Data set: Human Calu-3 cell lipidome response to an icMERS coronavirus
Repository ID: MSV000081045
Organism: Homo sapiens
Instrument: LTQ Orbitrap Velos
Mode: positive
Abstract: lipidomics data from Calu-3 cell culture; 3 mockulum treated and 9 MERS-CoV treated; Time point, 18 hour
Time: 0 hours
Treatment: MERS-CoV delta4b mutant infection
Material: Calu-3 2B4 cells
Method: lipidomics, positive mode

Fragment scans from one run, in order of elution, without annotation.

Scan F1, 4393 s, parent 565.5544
M/Z:
309.357 328.353 356.432 370.420 412.487 548.663
Abund:
14 999 102 33 87 17

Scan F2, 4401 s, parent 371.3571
M/Z:
161.174 162.190 204.181 234.245 244.242 245.203 259.253 260.257 288.355 289.303
Abund:
510 586 587 624 999 620 789 569 508 693

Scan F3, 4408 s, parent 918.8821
M/Z:
109.101 125.966 184.073 265.251 320.671 591.531 605.551 619.561 670.000 766.697
Abund:
368 364 606 403 369 467 514 999 358 369

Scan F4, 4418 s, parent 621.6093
M/Z:
141.073 155.195 183.231 197.157 282.324 309.368 338.419 364.430 603.669 604.729
Abund:
291 375 421 263 235 251 226 999 516 216

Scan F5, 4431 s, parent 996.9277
M/Z:
629.733 647.847 649.868 650.926 651.739 723.807 911.927 937.051 979.099 980.035
Abund:
108 395 135 243 184 211 127 107 561 999

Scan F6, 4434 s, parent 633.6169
M/Z:
191.209 205.214 247.313 265.294 293.324 309.384 359.413 377.432 597.716 615.699
Abund:
137 121 120 162 119 197 543 999 249 573

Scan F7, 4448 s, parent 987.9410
M/Z:
603.116 603.847 604.696 687.803 688.785 871.772 911.905 924.118 970.061 970.846
Abund:
399 222 944 692 971 211 212 226 999 533

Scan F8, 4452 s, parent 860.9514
M/Z:
167.100 169.187 183.147 184.027 197.230 370.444 604.720 842.270 843.079 843.943
Abund:
17 19 17 32 22 58 18 38 267 999

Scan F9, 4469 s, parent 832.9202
M/Z:
184.026 185.096 355.068 356.281 691.695 772.754 773.915 787.054 814.887 815.961
Abund:
999 176 327 279 112 149 140 117 450 844

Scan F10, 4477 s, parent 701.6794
M/Z:
191.244 233.276 293.358 345.377 363.400 391.455 419.501 683.732 684.723 686.172
Abund:
92 100 75 88 133 840 999 392 183 74

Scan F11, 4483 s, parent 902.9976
M/Z:
225.227 577.649 601.667 603.654 605.679 666.974 867.964 884.467 885.428 886.070
Abund:
35 49 36 496 40 70 36 98 623 999

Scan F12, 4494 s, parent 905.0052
M/Z:
352.394 590.659 591.663 592.666 646.722 647.725 648.729 885.991 886.994 905.004
Abund:
96 358 785 154 144 410 84 478 180 999

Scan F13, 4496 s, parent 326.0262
M/Z:
153.070 222.994 223.978 224.979 229.101 233.036 248.972 251.045 266.005 266.989
Abund:
23 34 46 574 14 39 15 14 410 999

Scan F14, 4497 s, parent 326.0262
M/Z:
97.129 170.223 265.977 267.150 268.249 284.321 291.313 307.356 308.249 309.309
Abund:
74 65 999 437 131 75 63 200 618 253

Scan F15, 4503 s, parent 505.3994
M/Z:
367.651 417.353 429.387 446.690 447.445 448.332 469.531 487.483 488.521 496.993
Abund:
108 72 163 97 254 69 120 999 382 432

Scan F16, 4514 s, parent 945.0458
M/Z:
591.535 645.798 661.495 782.777 789.367 910.122 915.322 925.987 927.099 928.048
Abund:
50 43 39 39 45 37 31 39 231 999

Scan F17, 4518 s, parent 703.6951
M/Z:
183.962 335.371 339.353 340.268 349.425 364.230 365.315 685.635 686.609 695.439
Abund:
999 131 169 108 109 971 756 988 355 148

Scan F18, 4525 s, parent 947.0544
M/Z:
647.804 661.826 673.770 884.174 910.841 916.451 927.353 928.356 929.973 947.058
Abund:
80 68 130 49 42 42 42 139 999 227

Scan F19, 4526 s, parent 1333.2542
M/Z:
603.949 678.795 694.852 695.928 750.800 1112.086 1275.779 1314.474 1315.486 1316.469
Abund:
503 468 744 576 616 575 525 999 650 583

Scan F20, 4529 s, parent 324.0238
M/Z:
216.017 263.117 264.047 265.048 266.213 280.240 282.228 289.165 306.291 307.253
Abund:
77 85 580 380 390 114 82 78 999 245

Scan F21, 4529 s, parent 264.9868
M/Z:
109.101 135.117 207.974 221.993 222.977 223.978 224.979 247.242 247.972 264.987
Abund:
17 15 22 75 999 869 414 19 28 427

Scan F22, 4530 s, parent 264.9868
M/Z:
123.089 135.106 149.036 151.102 205.018 207.167 219.180 246.131 247.229 248.202
Abund:
66 81 137 65 173 100 94 94 999 99

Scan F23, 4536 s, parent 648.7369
M/Z:
648.921
Abund:
999

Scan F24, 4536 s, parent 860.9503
M/Z:
184.073 185.077 282.316 296.331 300.326 338.378 352.393 356.389 842.942 860.951
Abund:
140 28 24 63 240 20 40 175 51 999

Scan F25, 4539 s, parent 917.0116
M/Z:
605.814 617.706 782.669 857.907 858.966 859.613 882.093 898.976 900.132 907.861
Abund:
113 159 103 172 100 138 156 487 999 185

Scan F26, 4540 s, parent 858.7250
M/Z:
184.003 586.655 615.674 718.153 786.613 798.813 814.825 840.914 841.927 849.673
Abund:
999 38 33 44 46 64 39 220 72 58

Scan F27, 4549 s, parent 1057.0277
M/Z:
594.649 909.127 997.098 998.449 1012.723 1015.211 1021.297 1022.132 1038.998 1040.254
Abund:
98 63 185 158 87 52 67 117 338 999

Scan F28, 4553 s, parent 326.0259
M/Z:
123.120 265.103 266.116 267.007 268.335 290.297 307.274 308.314 309.260 318.286
Abund:
75 111 999 565 116 95 324 873 479 125

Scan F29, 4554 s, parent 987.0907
M/Z:
575.498 599.837 603.584 670.558 687.751 854.908 943.136 968.946 970.068 977.466
Abund:
80 82 194 94 611 96 214 584 999 102

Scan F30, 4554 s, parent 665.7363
M/Z:
282.315 338.378 339.382 352.394 353.397 356.388 577.646 646.723 647.727 665.735
Abund:
33 33 28 184 61 22 37 84 53 999

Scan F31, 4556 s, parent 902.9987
M/Z:
95.085 109.100 184.073 470.031 590.657 646.720 682.086 884.978 885.999 902.999
Abund:
51 42 436 41 330 149 45 146 50 999

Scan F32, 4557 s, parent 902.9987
M/Z:
590.795 592.052 603.719 629.849 646.881 843.807 844.896 885.197 886.078 886.940
Abund:
103 127 996 100 83 307 202 450 999 108

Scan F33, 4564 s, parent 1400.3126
M/Z:
606.766 680.764 688.136 886.101 988.954 1029.178 1097.608 1165.217 1382.581 1383.409
Abund:
190 211 182 201 207 205 194 171 253 999

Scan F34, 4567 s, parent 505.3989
M/Z:
401.331 435.503 447.208 455.889 459.654 462.527 469.138 487.481 488.499 497.198
Abund:
101 94 268 77 87 66 76 999 115 420

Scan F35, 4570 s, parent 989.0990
M/Z:
577.708 603.674 661.727 687.873 689.759 715.796 928.806 970.300 971.030 972.024
Abund:
218 338 178 186 913 162 163 200 401 999

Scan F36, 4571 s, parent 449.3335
M/Z:
141.110 142.105 289.271 290.282 291.229 308.243 309.265 389.476 431.328 432.360
Abund:
547 523 226 679 460 272 264 175 999 238

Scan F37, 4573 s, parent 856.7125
M/Z:
184.044 572.641 600.026 600.900 602.645 758.569 796.671 797.855 821.199 839.025
Abund:
999 40 65 41 37 45 92 163 43 92

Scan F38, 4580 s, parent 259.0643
M/Z:
147.015 171.093 189.179 199.146 201.139 203.260 214.165 217.179 241.103 242.303
Abund:
116 116 121 385 213 89 91 102 999 215

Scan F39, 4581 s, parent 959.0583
M/Z:
576.883 646.909 659.852 777.673 826.955 894.206 901.004 941.316 942.140 949.081
Abund:
119 291 158 79 79 82 84 457 999 81

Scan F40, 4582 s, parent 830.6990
M/Z:
184.009 577.435 689.848 723.521 770.886 771.763 772.849 794.748 812.857 813.691
Abund:
999 25 182 23 35 43 46 23 79 30

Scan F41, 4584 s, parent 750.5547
M/Z:
361.432 364.283 387.341 390.406 609.629 619.924 693.001 707.701 732.668 733.708
Abund:
80 999 532 675 82 72 42 196 409 108

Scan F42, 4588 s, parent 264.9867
M/Z:
121.101 207.976 221.993 222.977 223.978 224.979 247.168 247.242 247.972 264.987
Abund:
12 13 76 999 805 355 17 22 29 759

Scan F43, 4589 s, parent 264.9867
M/Z:
137.079 167.121 181.106 191.085 205.160 222.228 223.128 229.146 237.184 247.256
Abund:
118 69 73 74 118 99 142 110 70 999

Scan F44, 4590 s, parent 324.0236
M/Z:
263.203 264.086 264.967 266.096 267.189 268.180 278.254 296.327 306.303 307.227
Abund:
91 646 676 223 117 92 102 91 999 372

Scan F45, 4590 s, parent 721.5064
M/Z:
183.049 184.073 185.076 221.144 255.266 356.389 357.395 362.407 385.315 503.595
Abund:
28 999 69 31 32 160 61 29 33 29

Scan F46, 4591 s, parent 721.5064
M/Z:
184.008 356.374 357.335 580.783 661.700 663.351 685.805 703.517 704.611 712.536
Abund:
369 999 428 100 206 128 90 519 96 110

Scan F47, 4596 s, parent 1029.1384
M/Z:
390.143 453.031 687.674 832.199 968.601 971.056 984.871 998.743 1010.991 1012.118
Abund:
112 150 113 103 107 119 108 127 228 999

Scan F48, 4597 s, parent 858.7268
M/Z:
183.968 184.995 504.772 602.431 622.840 766.972 799.632 814.814 840.921 841.991
Abund:
999 57 47 55 134 45 65 49 178 68

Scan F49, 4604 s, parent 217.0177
M/Z:
111.044 114.091 155.070 156.951 157.096 157.935 158.948 173.081 199.096 217.018
Abund:
55 40 337 22 33 145 71 265 48 999

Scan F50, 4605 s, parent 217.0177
M/Z:
114.901 149.188 155.140 157.175 157.912 165.040 173.108 175.211 182.006 199.161
Abund:
191 69 964 869 166 166 549 333 81 999

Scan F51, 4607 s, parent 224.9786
M/Z:
137.058 151.109 165.109 168.093 179.207 182.174 183.163 184.103 207.121 208.158
Abund:
71 69 143 172 266 164 85 118 999 83

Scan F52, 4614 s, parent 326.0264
M/Z:
181.152 266.024 267.070 280.266 284.254 290.280 291.240 307.294 308.203 309.322
Abund:
76 999 378 65 64 66 69 148 851 246

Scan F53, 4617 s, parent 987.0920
M/Z:
603.851 649.273 659.776 783.143 824.883 885.940 922.040 929.261 969.280 970.274
Abund:
338 182 207 184 306 251 204 353 999 621

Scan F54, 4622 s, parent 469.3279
M/Z:
329.351 330.227 395.389 409.313 410.372 411.402 427.342 432.810 451.361 452.455
Abund:
581 107 134 285 172 102 124 95 999 257

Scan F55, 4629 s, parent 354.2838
M/Z:
103.025 175.112 284.308 285.079 294.275 296.364 297.168 311.342 336.330 337.322
Abund:
999 521 23 23 50 48 30 27 219 240

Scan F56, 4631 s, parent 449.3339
M/Z:
141.027 142.158 290.249 291.286 308.139 309.295 389.375 391.328 431.326 432.453
Abund:
552 381 428 438 221 210 308 227 999 190

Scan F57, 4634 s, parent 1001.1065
M/Z:
577.627 629.687 759.673 822.965 867.887 940.953 942.924 953.170 982.818 983.951
Abund:
230 226 338 194 245 434 237 282 737 999

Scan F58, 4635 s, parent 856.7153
M/Z:
184.006 600.654 601.594 796.564 797.840 798.683 799.286 837.878 838.918 839.770
Abund:
999 84 28 73 193 35 47 42 266 65

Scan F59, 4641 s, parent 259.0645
M/Z:
147.112 159.172 185.136 199.147 199.970 203.236 217.153 217.811 241.168 242.143
Abund:
162 207 155 584 185 140 475 151 999 471

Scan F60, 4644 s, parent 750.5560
M/Z:
361.341 364.290 387.243 390.436 392.397 609.680 626.759 707.640 732.828 733.924
Abund:
100 999 448 552 184 227 82 195 315 78

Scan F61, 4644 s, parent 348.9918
M/Z:
112.144 201.143 230.924 273.277 300.674 329.821
Abund:
999 807 713 806 854 906

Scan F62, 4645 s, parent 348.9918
M/Z:
165.031 195.057 225.164 233.100 243.148 267.126 291.152 303.164 331.200 332.198
Abund:
94 168 108 96 370 92 305 96 999 109

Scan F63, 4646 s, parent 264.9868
M/Z:
207.002 207.976 221.993 222.977 223.978 224.979 247.243 247.972 264.987
Abund:
18 11 64 999 751 297 16 15 766

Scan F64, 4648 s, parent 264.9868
M/Z:
164.938 177.103 191.153 205.164 206.181 207.168 218.897 229.227 246.235 247.193
Abund:
101 118 95 99 77 192 96 219 82 999

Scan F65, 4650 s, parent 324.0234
M/Z:
222.977 264.003 264.987 265.996 284.018
Abund:
198 442 999 31 44

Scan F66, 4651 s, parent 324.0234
M/Z:
236.172 250.208 264.019 264.937 266.099 281.936 288.130 305.334 306.237 307.210
Abund:
94 80 755 858 285 173 192 431 999 154

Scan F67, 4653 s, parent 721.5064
M/Z:
183.982 566.753 577.007 590.722 661.579 663.643 664.680 703.070 703.809 704.820
Abund:
999 277 577 265 248 266 348 545 499 603

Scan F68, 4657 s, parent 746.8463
M/Z:
184.073 746.846
Abund:
113 999

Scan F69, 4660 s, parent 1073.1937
M/Z:
720.013 775.678 786.901 866.036 940.316 944.433 1012.890 1014.064 1055.508 1056.392
Abund:
278 290 454 282 258 265 301 661 999 789

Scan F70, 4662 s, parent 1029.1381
M/Z:
453.246 472.369 700.693 913.130 914.761 938.854 969.348 970.296 1010.833 1012.102
Abund:
203 163 202 245 231 182 217 190 189 999

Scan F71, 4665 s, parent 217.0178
M/Z:
110.904 115.096 155.049 157.125 157.955 159.126 173.152 175.052 189.171 199.194
Abund:
137 118 831 975 245 272 953 270 366 999

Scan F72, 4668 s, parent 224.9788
M/Z:
151.067 165.089 167.094 168.216 179.123 182.185 184.082 189.171 207.140 208.240
Abund:
315 178 117 177 513 234 139 270 999 164

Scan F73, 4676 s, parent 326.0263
M/Z:
222.993 223.978 224.979 248.974 266.005 266.989 268.007 285.002 286.017 324.063
Abund:
33 41 354 13 433 999 13 11 24 21

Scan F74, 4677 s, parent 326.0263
M/Z:
238.193 252.114 265.977 267.071 284.152 290.209 291.286 307.170 308.275 309.267
Abund:
84 56 999 387 100 57 66 87 543 195

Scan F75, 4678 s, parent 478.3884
M/Z:
417.233 418.364 419.417 420.318 421.421 435.435 442.538 460.530 461.352 462.498
Abund:
148 291 285 291 244 115 170 999 587 142

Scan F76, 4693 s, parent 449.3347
M/Z:
85.024 140.979 142.086 290.248 291.262 308.323 389.303 391.215 431.407 432.384
Abund:
154 505 273 579 608 181 199 313 999 162

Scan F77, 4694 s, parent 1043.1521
M/Z:
783.581 833.458 848.771 850.096 879.580 880.891 982.971 985.044 1025.203 1026.301
Abund:
218 241 264 319 224 215 217 294 773 999

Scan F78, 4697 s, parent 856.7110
M/Z:
184.004 578.669 599.633 600.712 769.686 796.733 797.795 813.568 838.217 839.095
Abund:
999 50 93 67 46 145 335 117 46 163

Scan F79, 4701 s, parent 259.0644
M/Z:
113.089 156.874 159.090 171.121 185.198 199.122 216.086 217.171 229.003 241.189
Abund:
124 250 122 147 121 206 135 503 169 999

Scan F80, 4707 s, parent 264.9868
M/Z:
207.002 221.993 222.977 223.978 224.979 247.243 247.971 248.972 264.987
Abund:
15 48 999 743 228 11 14 12 796

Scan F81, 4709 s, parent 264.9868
M/Z:
173.220 181.068 191.157 201.127 205.075 207.181 221.121 223.117 247.241 248.154
Abund:
68 113 76 68 211 151 94 85 999 89

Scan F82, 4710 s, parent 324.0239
M/Z:
222.977 264.003 264.987 266.003 284.020
Abund:
179 432 999 28 40

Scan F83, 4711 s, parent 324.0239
M/Z:
180.046 193.138 264.182 265.105 266.056 282.199 296.254 305.378 306.243 307.329
Abund:
183 147 860 919 120 117 117 365 999 392

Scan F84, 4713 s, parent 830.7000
M/Z:
183.959 592.672 689.825 742.655 745.585 771.394 812.578 813.232 813.847 822.580
Abund:
999 41 123 35 31 230 48 79 73 49

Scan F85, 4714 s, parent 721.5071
M/Z:
184.088 223.129 435.242 581.162 633.613 661.575 662.842 663.667 703.783 704.921
Abund:
703 234 173 173 130 516 146 302 999 222

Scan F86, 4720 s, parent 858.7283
M/Z:
184.023 504.296 574.135 594.742 602.492 773.669 798.787 800.852 840.929 841.964
Abund:
999 33 51 37 62 31 47 60 126 68

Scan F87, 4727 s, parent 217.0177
M/Z:
111.045 115.039 146.951 155.121 157.069 157.831 173.129 175.223 181.141 199.176
Abund:
81 81 190 586 999 128 929 176 55 933

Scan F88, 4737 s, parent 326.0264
M/Z:
222.994 223.978 224.979 233.036 248.973 266.005 266.989 268.008 286.018 324.063
Abund:
28 30 354 10 16 398 999 15 17 16

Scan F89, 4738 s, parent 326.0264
M/Z:
153.189 265.999 267.008 268.131 279.157 284.323 290.234 307.237 308.244 309.167
Abund:
59 999 466 115 55 78 88 93 529 161

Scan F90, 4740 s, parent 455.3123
M/Z:
323.279 329.346 371.246 373.178 395.278 397.227 411.422 437.513 438.467 447.060
Abund:
125 240 262 177 258 126 120 999 237 132

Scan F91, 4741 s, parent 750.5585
M/Z:
361.378 364.284 387.340 390.334 392.411 609.512 665.462 707.698 712.475 732.677
Abund:
77 999 511 534 227 94 77 166 74 324

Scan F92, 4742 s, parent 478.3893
M/Z:
319.277 349.307 417.435 418.238 419.336 420.381 421.355 442.753 460.481 461.414
Abund:
140 136 231 286 198 441 307 171 999 874

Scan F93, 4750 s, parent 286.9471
M/Z:
90.873 94.974 100.933 104.992 115.976 160.976 177.067 204.956 264.094 278.100
Abund:
26 23 22 999 22 32 294 23 23 23

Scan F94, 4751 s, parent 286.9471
M/Z:
104.972 155.065 177.102 204.995 212.999 225.103 229.108 244.119 270.235 277.808
Abund:
999 185 232 317 128 189 137 153 165 179

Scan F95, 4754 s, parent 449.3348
M/Z:
141.067 142.185 290.259 291.238 308.267 309.306 389.368 391.201 431.429 432.326
Abund:
310 278 217 615 179 181 313 257 999 307

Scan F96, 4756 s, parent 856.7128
M/Z:
184.021 573.570 574.594 599.614 796.878 797.791 798.889 825.019 838.186 838.950
Abund:
999 81 62 99 253 291 91 81 157 93

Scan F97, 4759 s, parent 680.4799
M/Z:
520.523 603.448 620.604 622.870 624.579 644.779 662.081 662.715 663.551 672.069
Abund:
156 149 544 372 522 204 261 999 710 172

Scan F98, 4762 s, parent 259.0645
M/Z:
149.174 151.953 157.016 189.183 203.012 213.097 215.801 217.128 241.152 242.236
Abund:
265 152 346 315 164 315 203 729 999 435

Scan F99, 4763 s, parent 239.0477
M/Z:
116.968 117.971 138.000 162.000 179.027 180.995 182.154 195.036 196.039 197.041
Abund:
279 114 601 330 999 408 152 60 305 808

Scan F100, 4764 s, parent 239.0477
M/Z:
133.049 179.026 181.121 182.221 193.134 196.092 197.081 203.239 221.203 222.194
Abund:
104 999 118 105 61 217 393 61 733 82

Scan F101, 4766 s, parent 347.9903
M/Z:
133.065 151.197 179.205 195.153 261.176 278.349 289.090 307.203 313.210 331.315
Abund:
89 118 184 103 181 110 202 123 193 999

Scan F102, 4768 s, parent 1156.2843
M/Z:
851.807 867.849 924.785 1035.132 1050.005 1094.952 1096.165 1097.416 1137.971 1139.461
Abund:
835 406 441 270 639 596 270 479 802 999

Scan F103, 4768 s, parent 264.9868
M/Z:
205.972 207.004 221.992 222.977 223.978 224.979 247.241 247.972 264.987
Abund:
12 17 47 999 750 236 12 18 791

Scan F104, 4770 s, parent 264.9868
M/Z:
123.085 139.025 177.194 181.064 204.972 207.123 221.243 229.236 237.258 247.194
Abund:
73 66 56 62 114 171 66 164 91 999

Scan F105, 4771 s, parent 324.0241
M/Z:
180.021 263.185 264.075 265.012 266.124 282.217 288.236 305.254 306.350 307.229
Abund:
157 150 756 559 202 113 90 173 999 252

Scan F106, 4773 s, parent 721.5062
M/Z:
184.096 325.345 419.336 594.496 603.697 661.628 663.039 703.131 703.789 704.713
Abund:
670 240 216 216 222 999 587 210 698 426

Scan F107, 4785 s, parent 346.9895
M/Z:
96.087 151.093 187.190 259.219 265.199 287.183 288.749 311.357 329.273 330.222
Abund:
96 148 145 192 167 331 127 142 999 157

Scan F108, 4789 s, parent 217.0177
M/Z:
123.034 155.047 157.172 157.984 160.003 161.079 173.067 175.116 176.977 199.119
Abund:
78 238 595 82 96 85 726 299 83 999

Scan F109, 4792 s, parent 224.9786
M/Z:
109.145 143.104 151.128 163.091 165.110 167.066 179.160 183.134 183.964 207.179
Abund:
50 55 48 43 82 66 103 66 47 999

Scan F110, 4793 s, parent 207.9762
M/Z:
98.097 112.012 117.103 151.123 166.086 166.123 190.080 190.122 190.158 207.976
Abund:
12 12 12 20 42 18 13 25 15 999

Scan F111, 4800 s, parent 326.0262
M/Z:
243.949 265.931 267.113 280.323 284.098 284.997 290.315 307.200 308.345 309.207
Abund:
59 999 320 60 74 59 86 93 311 227

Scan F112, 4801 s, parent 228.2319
M/Z:
125.058 128.024 168.014 168.904 170.122 182.107 183.190 187.063 210.158 211.256
Abund:
159 999 716 131 122 176 125 159 982 682

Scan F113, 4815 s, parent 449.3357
M/Z:
141.168 142.159 290.227 291.243 308.285 309.265 389.302 391.310 431.421 432.436
Abund:
569 210 419 409 168 304 380 444 999 370

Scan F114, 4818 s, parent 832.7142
M/Z:
184.038 355.100 649.668 691.808 745.766 772.711 773.612 774.752 815.057 815.816
Abund:
999 145 67 82 91 79 219 80 138 122

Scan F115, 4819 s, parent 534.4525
M/Z:
362.409 449.250 474.464 475.235 476.363 477.238 499.550 516.488 517.425 526.176
Abund:
269 225 501 596 308 264 236 999 957 260

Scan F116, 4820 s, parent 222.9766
M/Z:
163.177 166.982 177.185 179.194 181.160 182.090 187.174 195.130 205.201 207.000
Abund:
254 166 189 123 106 352 153 102 999 177

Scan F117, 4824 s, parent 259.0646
M/Z:
135.158 137.914 155.165 156.941 177.083 199.060 200.250 217.033 241.128 242.108
Abund:
271 268 516 453 301 763 676 999 877 823

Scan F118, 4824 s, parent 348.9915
M/Z:
95.083 124.896 137.042 138.002 142.946 303.794 331.264
Abund:
795 723 764 999 717 737 900
